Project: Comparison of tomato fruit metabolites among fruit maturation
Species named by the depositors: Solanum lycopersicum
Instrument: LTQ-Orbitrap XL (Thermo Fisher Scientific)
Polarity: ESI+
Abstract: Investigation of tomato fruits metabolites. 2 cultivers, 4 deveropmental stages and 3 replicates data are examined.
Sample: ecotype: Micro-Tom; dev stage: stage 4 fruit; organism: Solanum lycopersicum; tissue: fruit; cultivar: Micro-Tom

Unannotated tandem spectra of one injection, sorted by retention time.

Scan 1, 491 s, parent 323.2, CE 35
<pre>
{322.7, 100}
</pre>

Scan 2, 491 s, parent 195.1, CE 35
<pre>
{194.6, 100}
</pre>

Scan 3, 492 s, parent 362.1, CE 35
<pre>
{344.7, 100}
</pre>

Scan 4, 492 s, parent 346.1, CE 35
<pre>
{328.3, 100}
</pre>

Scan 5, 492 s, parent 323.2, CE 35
<pre>
{322.7, 100};
{323.6, 3}
</pre>

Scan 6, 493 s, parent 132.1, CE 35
<pre>
{131.6, 100}
</pre>

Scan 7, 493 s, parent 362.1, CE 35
<pre>
{290.7, 7};
{320.3, 2};
{326.4, 5};
{327.1, 1};
{344.5, 100}
</pre>

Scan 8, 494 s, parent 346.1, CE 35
<pre>
{164.8, 1};
{249.9, 5};
{256.8, 3};
{273.7, 1};
{294.9, 2};
{300.8, 5};
{309.8, 3};
{310.7, 5};
{326.0, 2};
{327.2, 12};
{328.6, 100};
{329.3, 1}
</pre>

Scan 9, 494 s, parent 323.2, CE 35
<pre>
{322.7, 100}
</pre>

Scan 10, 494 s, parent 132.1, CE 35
<pre>
{131.6, 100}
</pre>

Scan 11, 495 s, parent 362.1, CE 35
<pre>
{230.8, 2};
{239.1, 1};
{308.1, 5};
{308.7, 16};
{312.1, 2};
{344.0, 26};
{344.6, 100}
</pre>

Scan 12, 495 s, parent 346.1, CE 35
<pre>
{328.7, 100}
</pre>
